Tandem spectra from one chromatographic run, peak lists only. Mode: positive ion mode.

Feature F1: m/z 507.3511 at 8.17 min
# Mass|rel_int
136.0780|417
175.1421|444
216.1340|472
243.1499|472
276.1574|417
340.2073|509
357.3416|472
395.2301|463
400.3047|426
423.3167|528
427.3320|843
428.3517|417
437.1795|454
485.3347|500
496.3397|435
504.3209|944
504.8061|1000
504.8809|426
505.1224|472
505.2880|630
505.3510|602
505.8250|426

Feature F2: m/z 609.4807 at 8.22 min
# Mass|rel_int
195.1152|177
215.9733|165
221.2260|149
231.2119|161
264.0974|173
287.0961|165
291.1165|181
291.1946|153
298.7042|161
310.3215|153
311.1741|173
327.2276|1000
328.2324|198
339.2245|181
357.1990|173
399.2306|254
403.3333|202
475.8181|258
592.5944|181
605.8611|210
607.4203|185
607.5524|177

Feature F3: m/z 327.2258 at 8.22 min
# Mass|rel_int
107.0863|166
108.0585|109
111.0773|125
123.1150|112
126.1054|163
139.1101|121
177.1286|147
193.1214|105
213.1918|105
245.2215|144
247.2422|163
253.2556|153
265.2502|265
266.2497|112
267.2475|163
281.2564|262
291.0927|163
299.2480|144
300.2715|112
325.1957|249
325.2364|243
327.2241|1000

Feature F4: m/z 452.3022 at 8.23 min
# Mass|rel_int
121.0960|30
185.1321|25
187.1497|36
266.1717|26
340.2188|28
349.3135|37
349.6782|37
350.2628|32
351.1648|26
357.2744|33
371.2337|28
373.2920|26
394.4096|26
408.1805|28
411.2060|25
413.2670|45
438.4086|31
441.3038|83
442.3138|32
449.8241|28
450.3239|49
452.3023|1000

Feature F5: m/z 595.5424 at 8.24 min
# Mass|rel_int
88.9382|126
95.0461|109
99.0656|121
101.0505|112
164.8080|119
233.1226|134
251.2297|104
327.2255|204
351.2431|109
372.2046|141
383.2870|104
386.3168|107
452.8150|107
511.4861|119
523.9670|114
576.5537|107
577.5359|626
578.5367|170
578.7659|117
592.3524|129
593.4057|151
595.5481|1000

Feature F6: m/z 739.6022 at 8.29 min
# Mass|rel_int
306.7624|376
316.2397|309
338.8578|248
375.2863|248
377.2901|289
381.2934|1000
382.2951|470
385.2492|282
412.1830|335
431.3481|362
509.3183|322
679.4667|269
702.4597|262
727.5255|275
735.4169|349
735.4869|269
735.8271|329
736.4536|376
736.4913|282
736.9451|295
736.9992|248
737.4777|315

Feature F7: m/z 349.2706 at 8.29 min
# Mass|rel_int
187.1550|74
199.2402|29
204.9556|84
233.1345|96
256.0507|101
259.2038|54
303.2274|69
307.2018|54
318.1148|113
320.3017|98
333.2027|71
347.1812|81
347.2271|74
349.2691|1000

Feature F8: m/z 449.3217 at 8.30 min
# Mass|rel_int
162.1437|95
189.0113|64
292.8103|64
295.1411|66
333.2576|72
335.2116|61
339.9913|73
346.1440|58
360.6910|53
374.2926|75
381.2892|50
382.3058|70
385.3121|76
409.2348|50
410.3388|70
411.2061|69
421.3458|55
429.3378|64
446.8672|53
447.3121|131
447.3639|64
449.3212|1000

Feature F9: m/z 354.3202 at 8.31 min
# Mass|rel_int
99.0656|87
101.0385|89
111.0606|101
113.0791|87
129.0685|97
147.0799|99
185.9835|105
227.2224|115
275.2391|97
295.2801|300
296.2901|159
311.8698|101
313.2895|627
314.2937|105
315.2375|101
315.2886|111
320.1596|85
331.1970|97
331.3011|1000
332.3115|260
352.2211|93
354.3221|286

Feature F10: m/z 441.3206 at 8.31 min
# Mass|rel_int
95.0520|682
97.0631|524
112.1181|635
120.0885|603
125.0951|635
142.0939|619
165.1276|682
169.1183|571
171.1380|635
175.9968|619
178.1686|635
205.7687|841
238.2314|524
240.7849|746
245.1842|650
261.1785|571
301.2036|476
323.2296|619
400.2217|1000
418.4705|603
439.3406|635
439.3844|603

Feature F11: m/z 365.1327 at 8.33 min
# Mass|rel_int
112.8717|435
125.9580|475
130.9999|257
149.0259|238
171.9409|386
207.8265|356
226.9451|1000
226.9674|445
243.1077|346
249.1204|327
252.8822|247
267.0914|386
272.2785|158
340.7953|188
351.9932|475
360.3885|287
363.2165|386
363.2924|930

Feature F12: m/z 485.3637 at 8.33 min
# Mass|rel_int
149.0916|177
197.1584|189
203.1560|317
204.8874|195
219.1811|317
220.1687|311
231.2089|183
244.2407|274
252.9803|329
261.2427|152
268.1757|195
268.1985|421
326.0158|342
333.8681|299
349.2725|116
420.9045|91
422.1550|116
453.3572|171
482.3498|256
483.3780|128
483.7832|348
485.3654|1000

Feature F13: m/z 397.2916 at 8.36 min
# Mass|rel_int
105.9953|331
119.0871|331
131.0819|324
159.1178|317
201.1637|268
209.1541|338
250.1202|331
255.2010|211
261.2458|317
269.2097|282
269.2358|211
305.2931|225
313.2876|211
323.2830|246
326.3356|268
345.2259|261
357.2101|246
380.3698|239
391.4306|254
395.3110|254
395.3734|676
397.2896|1000

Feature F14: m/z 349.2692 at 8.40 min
# Mass|rel_int
127.0392|146
148.1137|82
171.8286|84
253.7755|61
291.2591|113
325.0031|95
325.2149|79
332.8905|156
335.2988|107
347.2635|100
347.2964|64
349.2712|1000

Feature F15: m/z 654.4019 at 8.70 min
# Mass|rel_int
158.9660|189
287.2006|255
377.2361|160
479.0797|156
518.9219|167
576.3931|153
584.8723|185
598.3943|211
620.4166|727
620.9133|1000
621.3991|517
621.5849|189
621.9371|225
622.4385|164
631.9140|207
643.1054|204
650.3891|189
650.9156|331
651.4130|167
651.5367|160
651.9175|153
654.3928|240

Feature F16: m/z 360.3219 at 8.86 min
# Mass|rel_int
120.9187|131
158.9694|110
218.9289|108
225.2137|73
226.9514|194
241.9909|118
262.1057|81
267.2628|123
277.0284|68
288.6936|118
318.8539|71
341.2880|94
356.7328|50
356.8607|45
358.3662|110
360.3209|1000

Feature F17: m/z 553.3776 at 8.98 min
# Mass|rel_int
97.1061|236
181.0331|182
206.0512|164
236.7863|160
252.1324|169
254.0449|276
271.2775|209
352.8896|209
420.8824|169
430.9430|173
446.1306|236
505.2477|209
508.9678|156
527.9974|209
539.9825|187
540.4868|204
543.3873|169
549.9115|173
550.9032|387
551.6147|302
551.6818|280
553.3831|1000

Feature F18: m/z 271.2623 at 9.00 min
# Mass|rel_int
122.0065|333
139.1130|345
143.0490|242
161.0605|200
173.1511|279
175.8434|230
185.1562|151
209.1482|291
223.1987|285
226.2150|170
243.1995|91
243.2316|1000
244.2306|618
261.0976|158
261.2402|436
262.2245|188
262.2521|170

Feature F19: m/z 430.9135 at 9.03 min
# Mass|rel_int
158.9648|186
177.0358|244
178.9929|157
195.9918|178
202.0566|178
220.1672|248
226.9510|1000
228.1982|145
242.0772|227
253.0941|136
293.1539|153
294.9326|169
320.8682|165
362.9347|157
364.3360|178
374.1650|165
383.3684|165
394.2352|120
411.3549|145
412.3566|132
428.2656|182
429.3125|281

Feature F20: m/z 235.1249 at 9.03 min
# Mass|rel_int
109.9223|933
165.9186|1000
212.9041|645
215.0323|756
216.1633|933
233.0797|756
233.1040|600

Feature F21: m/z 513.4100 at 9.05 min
# Mass|rel_int
158.9659|48
213.7966|59
226.9702|75
228.7729|77
242.9223|95
306.9018|50
307.1389|65
311.9327|47
312.9812|79
345.8585|45
363.6867|55
374.8854|85
396.9272|95
469.3665|59
474.4208|82
490.8170|64
506.9135|45
510.3474|84
510.8387|82
511.2290|67
511.3924|55
513.4102|1000

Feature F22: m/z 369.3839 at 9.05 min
# Mass|rel_int
90.0717|467
127.9200|108
184.8883|258
236.9518|217
256.9208|408
283.1570|242
300.1919|225
301.0201|375
306.1874|267
324.3969|383
324.7303|242
325.3296|292
348.2278|250
355.0728|308
367.1458|317
367.2329|342
367.2711|283
369.3842|1000

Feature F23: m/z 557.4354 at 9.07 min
# Mass|rel_int
118.9395|83
184.8856|125
216.9278|66
227.9608|90
278.0593|86
322.9753|83
337.1088|77
420.8838|86
459.3562|75
484.6982|110
487.1288|68
518.4819|75
527.3890|81
540.4453|75
540.5054|70
553.8560|163
553.8707|66
553.8839|222
554.3665|160
555.3671|86
555.3851|83
557.4405|1000

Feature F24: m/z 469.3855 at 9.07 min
# Mass|rel_int
143.1730|39
194.8122|49
221.1134|69
253.2683|41
255.2296|61
295.6949|49
297.1650|41
315.9318|73
356.8942|37
375.2053|56
381.9591|45
400.8307|43
407.8465|48
420.8838|61
426.3362|48
427.3519|52
433.2890|70
449.9138|41
466.3530|39
467.2709|37
467.3550|66
469.3862|1000

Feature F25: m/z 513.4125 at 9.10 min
# Mass|rel_int
121.0938|314
130.9543|237
158.9685|195
226.9433|166
242.9205|201
243.9328|296
284.1797|266
287.2209|213
310.9214|177
360.3204|207
366.3678|260
456.2294|260
479.6855|219
489.9886|213
493.3781|177
501.0649|343
503.2950|231
504.9842|154
508.0795|195
510.3342|243
511.3761|231
513.4099|1000

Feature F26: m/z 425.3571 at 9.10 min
# Mass|rel_int
86.0249|29
119.0850|67
135.0469|47
145.1014|61
147.1199|52
185.0129|62
218.9244|42
229.0350|54
244.2811|61
266.7564|41
285.2106|25
288.9505|78
302.1679|39
343.8407|52
354.7731|65
355.9512|52
359.0747|51
368.9668|42
369.3148|57
417.1480|36
419.0282|35
425.3599|1000

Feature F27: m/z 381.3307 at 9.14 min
# Mass|rel_int
95.0907|920
243.9376|1000
281.1912|920
317.1039|920
327.3143|740
333.9007|480
334.2899|860
337.0321|900
379.2080|740
379.2876|660

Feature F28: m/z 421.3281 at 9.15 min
# Mass|rel_int
216.9161|211
216.9424|317
217.9344|398
218.9190|285
228.9536|325
269.8828|309
271.9992|49
288.1626|293
301.8253|146
359.2519|252
374.3307|187
379.1519|73
395.8692|65
402.2386|285
403.3731|480
417.2739|309
419.2277|138
419.3011|228
421.3282|1000

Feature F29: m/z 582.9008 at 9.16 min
# Mass|rel_int
192.8588|90
226.9541|161
272.6991|94
285.2544|85
308.8857|104
342.2041|90
362.9321|88
397.3797|92
447.9004|141
477.1563|127
512.7877|90
515.8661|94
522.8058|88
567.3880|106
574.9225|106
579.6616|90
579.8438|97
580.2607|104
580.4171|111
580.4975|122
581.3849|182
582.9008|1000

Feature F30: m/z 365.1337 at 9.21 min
# Mass|rel_int
107.0656|26
137.0945|66
154.8646|26
158.9599|72
196.1562|87
211.7729|64
212.7966|104
226.9480|298
227.9607|96
278.0891|53
295.0893|91
307.0656|74
359.9613|74
361.7307|83
365.1345|1000

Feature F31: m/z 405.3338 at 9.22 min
# Mass|rel_int
113.0853|51
132.9823|154
135.0040|376
199.2401|444
269.9514|256
298.1538|444
403.1930|256
403.3335|393
405.3300|1000

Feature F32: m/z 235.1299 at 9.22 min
# Mass|rel_int
176.0229|218
187.8390|224
188.1610|95
233.1162|211
235.1320|1000

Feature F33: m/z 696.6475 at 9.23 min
# Mass|rel_int
96.0929|166
215.1784|166
222.8601|151
247.1764|194
258.1827|141
275.1366|141
310.8161|141
311.2946|976
312.2948|535
415.3248|151
552.1873|151
620.3945|172
665.4081|172
665.7213|148
672.7392|183
684.7640|180
693.7043|187
693.9666|155
694.1028|183
694.5486|148
694.6640|236
696.6455|1000

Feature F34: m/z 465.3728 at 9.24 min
# Mass|rel_int
158.9610|962
189.1398|660
209.1859|755
226.9503|774
249.1015|1000
340.1049|377
351.9744|905
378.2690|528
403.1934|887
415.0044|604
428.1589|642
430.3114|717
459.5484|585
462.3730|905
463.3022|509

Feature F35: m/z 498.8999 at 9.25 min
# Mass|rel_int
158.9641|160
177.1179|52
225.0880|67
226.9527|1000
227.9638|73
240.1488|69
251.1474|60
251.2073|60
281.2713|78
294.9409|157
296.9934|58
320.8700|96
331.9867|55
362.9175|198
363.9183|54
365.2751|54
381.1971|75
391.3124|60
422.3755|63
457.1321|55
474.5725|84
487.2562|88

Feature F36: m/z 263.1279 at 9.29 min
# Mass|rel_int
185.1861|303
222.1830|461
234.8669|326
261.1243|1000
261.1620|831

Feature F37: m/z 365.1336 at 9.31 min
# Mass|rel_int
135.1000|61
154.9984|84
158.9132|74
158.9687|198
176.9378|45
225.1716|59
226.9498|417
233.8370|88
244.1006|104
250.8478|74
252.9042|96
268.2960|84
287.2477|57
304.2575|88
361.0666|47
365.1344|1000

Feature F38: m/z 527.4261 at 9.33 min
# Mass|rel_int
154.1100|97
158.9582|84
184.8827|79
226.9538|145
252.8786|130
270.8808|82
390.8398|75
413.2257|84
420.9039|86
433.9766|86
496.2596|92
496.3261|93
506.5143|84
523.0826|93
524.8594|77
524.8932|73
525.2708|82
525.3349|97
525.3695|176
525.4021|84
525.8242|119
527.4286|1000

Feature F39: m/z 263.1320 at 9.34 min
# Mass|rel_int
149.9309|203
221.0836|241
223.1808|158
261.0992|1000
261.1234|451

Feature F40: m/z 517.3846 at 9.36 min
# Mass|rel_int
135.0536|250
155.9936|201
226.9531|375
233.1109|229
242.9202|215
244.8317|167
244.9314|285
248.9536|243
251.1378|250
311.9185|208
316.9832|174
319.9240|167
381.2901|250
382.2973|264
386.8014|236
388.8435|167
425.7690|160
514.3973|264
515.3321|215
515.3682|236
515.4089|194
517.3837|1000

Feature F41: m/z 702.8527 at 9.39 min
# Mass|rel_int
158.9655|342
226.9543|1000
313.2964|122
329.2510|139
362.9384|133
365.1369|201
430.9053|312
566.8807|228
634.8857|269
645.1514|149
658.0662|155
676.8394|130
686.8386|163
695.7678|179
699.0312|454
699.2513|155
699.5309|685
699.6829|144
699.7514|122
700.0234|158
700.4830|130
700.8838|125

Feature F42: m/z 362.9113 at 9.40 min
# Mass|rel_int
105.0263|140
119.0872|124
121.8506|127
138.0541|140
150.8758|130
158.9652|359
188.9319|124
207.9614|143
213.0263|117
226.9518|1000
228.9447|117
228.9688|146
231.8661|127
242.9298|162
277.8704|111
286.8129|127
287.2007|124
318.2144|146
350.8254|117
360.3168|133
361.1484|159
361.1995|121

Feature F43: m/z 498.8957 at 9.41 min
# Mass|rel_int
90.9770|285
135.0446|262
139.0451|256
158.9660|180
226.8325|314
226.9526|1000
227.9586|209
251.1287|302
294.9414|523
296.7228|192
296.8565|186
312.3901|233
379.2568|186
389.3387|192
404.1812|267
419.9088|297
458.3078|227
473.7841|186
495.3563|186
496.5753|424
496.7971|203
497.3799|424

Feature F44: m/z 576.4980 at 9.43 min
# Mass|rel_int
164.9152|452
184.8910|630
192.9194|411
207.2271|630
210.9281|658
235.1293|466
306.9193|575
317.3414|493
321.2749|589
365.1191|479
442.2966|438
442.8452|479
447.2792|466
465.8631|466
533.0674|438
536.0263|616
552.9496|616
573.3903|548
573.6213|479
574.1349|411
574.3066|438
576.4914|1000

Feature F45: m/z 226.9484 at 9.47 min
# Mass|rel_int
133.0970|190
148.9723|293
157.0145|69
158.9636|1000
159.0562|216
193.1571|474
213.1509|396
225.1357|422

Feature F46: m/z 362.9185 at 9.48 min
# Mass|rel_int
90.9750|100
90.9882|118
124.0463|112
158.9574|112
162.1257|137
186.7820|62
196.1506|81
226.8082|146
226.9498|1000
227.1320|62
228.0989|65
294.9303|122
338.9712|118
347.1365|103
360.3011|103
360.3351|122
361.0231|44
361.0912|40
361.1441|125
361.2690|72
362.9164|75

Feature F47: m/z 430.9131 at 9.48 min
# Mass|rel_int
141.1557|115
158.9784|140
159.9687|131
195.1178|150
196.1283|172
201.0111|153
226.9505|1000
227.9538|140
228.9499|166
229.1974|146
294.9398|229
305.8948|111
311.2791|137
362.9294|471
365.1274|134
366.9848|115
428.2326|127
428.2931|150
429.3198|124
429.3742|268
429.4072|115
430.9173|146

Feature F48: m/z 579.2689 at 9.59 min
# Mass|rel_int
142.9407|116
145.0990|97
147.1126|129
164.8438|105
164.8821|89
164.9200|1000
165.9188|97
166.9200|292
178.9851|147
210.9268|521
211.9267|89
212.9199|113
267.0068|121
366.8976|124
369.3607|100
381.3061|124
387.7968|118
529.2879|89
566.8523|113
576.4187|134
577.2010|176
577.4306|95

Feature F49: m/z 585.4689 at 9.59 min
# Mass|rel_int
167.9374|97
183.0607|103
202.9518|107
226.9464|147
369.4028|83
372.7998|130
405.6791|63
411.3673|140
416.0187|53
432.4528|47
440.1313|77
462.0564|73
475.3276|120
492.9847|107
520.9052|107
527.0969|137
529.3704|100
541.4177|103
565.8386|133
567.4637|70
585.4687|1000

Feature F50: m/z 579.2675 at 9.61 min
# Mass|rel_int
105.9748|87
115.8921|126
117.9236|131
133.1063|87
142.9358|141
161.9104|131
164.8871|107
164.9197|1000
166.9175|151
210.9230|281
263.1311|97
291.1537|112
369.1692|109
429.3951|97
511.2786|109
512.2835|99
557.6444|97
576.3403|114
576.8755|92
577.3860|138
577.5498|126
579.2684|214

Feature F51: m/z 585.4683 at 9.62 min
# Mass|rel_int
195.1651|153
301.1410|103
365.2484|139
378.9000|81
379.9235|111
384.2224|75
405.2179|83
414.6920|139
422.2978|86
448.7916|128
457.2513|100
489.9707|72
512.5710|64
539.2661|139
581.3395|61
582.3381|156
582.4249|139
582.4678|172
582.5206|106
583.3190|133
583.5635|89
585.4664|1000

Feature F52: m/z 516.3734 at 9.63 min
# Mass|rel_int
142.9337|473
144.9346|932
146.9339|446
155.0654|513
226.9455|1000
226.9702|500
242.9265|527
243.9358|365
287.1600|473
382.9361|392
411.2258|446
413.3070|338
423.8248|392
449.8927|432
470.3631|365
507.5455|378
510.6891|311
513.2742|513
513.4207|446
514.3795|500
514.4318|419
516.3714|500

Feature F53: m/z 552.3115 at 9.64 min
# Mass|rel_int
90.8706|96
109.1016|111
130.8472|98
142.9376|820
144.0936|87
144.9328|236
147.1197|98
180.8911|100
225.1446|100
294.2078|109
371.8546|87
376.8647|116
389.1536|82
511.2810|1000
512.2825|553
512.3949|89
513.2734|138
513.2883|127
527.5532|107
529.2798|156
536.4915|96
550.6300|213

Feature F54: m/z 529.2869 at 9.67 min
# Mass|rel_int
179.0941|363
223.0799|331
226.9542|1000
358.3168|48
369.3489|371
377.1740|363
391.3439|218
423.1653|274
462.0946|258
487.3353|153
511.4450|226
513.3102|314
526.5117|427
527.2518|194
527.5306|234

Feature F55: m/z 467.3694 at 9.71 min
# Mass|rel_int
181.0681|250
221.9905|405
231.2786|202
237.2891|161
426.1557|190
465.3123|226
467.3690|1000

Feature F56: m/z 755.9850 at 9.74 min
# Mass|rel_int
216.9291|260
226.9530|473
276.9224|327
300.0543|339
576.0781|303
688.6121|376
689.6342|448
708.7624|303
710.1726|321
724.4264|442
733.7938|618
735.6496|309
746.6436|327
747.3889|358
752.4960|339
752.7076|394
753.0967|321
753.2366|273
753.4949|291
753.6914|364
754.4725|370
755.9893|1000

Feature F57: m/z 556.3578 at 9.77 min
# Mass|rel_int
116.0058|276
133.0880|269
144.9325|596
243.0260|224
274.9023|237
329.2256|237
413.3842|269
420.8922|340
442.3136|250
482.8686|269
489.8785|314
509.7408|289
512.2875|1000
513.2946|276
522.0959|321
523.4247|263
552.6036|276
552.9171|333
553.3946|333
554.3502|340
554.5001|231
556.3504|244

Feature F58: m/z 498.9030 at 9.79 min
# Mass|rel_int
94.9549|211
158.9621|190
167.0358|194
195.2152|107
226.9513|1000
227.9561|190
244.9659|141
250.2493|178
268.0745|116
294.9356|128
313.3018|165
362.9698|252
380.2923|182
385.2923|194
430.9019|153
431.2697|103
432.9204|240
495.1169|99
496.3134|455
496.4109|174
496.8012|178
497.3160|194

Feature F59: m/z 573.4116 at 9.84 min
# Mass|rel_int
242.9300|299
305.9720|443
327.6893|62
362.9158|474
374.9052|351
389.8575|299
453.5270|289
505.1993|660
507.1293|392
509.4312|412
528.7664|62
535.0414|464
554.5193|340
555.1569|464
555.5040|309
567.3646|320
568.8542|320
570.7118|629
570.8259|330
571.5067|443
573.4142|1000

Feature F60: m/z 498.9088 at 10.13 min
# Mass|rel_int
112.9415|47
158.9610|217
226.9506|1000
233.8189|310
294.9529|202
362.9260|341
377.7892|85
430.8979|163
434.9065|171

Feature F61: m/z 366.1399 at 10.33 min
# Mass|rel_int
211.2116|765
226.9403|647
234.1203|118
235.0806|627
252.8758|627
269.2588|961
324.3222|1000
346.9848|510

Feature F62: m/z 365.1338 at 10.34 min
# Mass|rel_int
90.9731|198
158.9611|213
165.8649|137
170.9921|203
196.1423|147
226.8623|223
226.9552|137
227.2762|96
243.1003|152
295.8900|157
302.8739|213
302.9120|223
317.1251|157
318.8322|152
321.0466|228
337.2148|30
337.8986|269
359.7802|76
360.8456|30
363.2125|157
365.1370|1000

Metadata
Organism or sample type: Homo sapiens
Acquired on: maXis
Extract: ethanol-water (1:1)
Method: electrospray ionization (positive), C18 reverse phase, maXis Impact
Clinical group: healthy
Material: skin swab
Study: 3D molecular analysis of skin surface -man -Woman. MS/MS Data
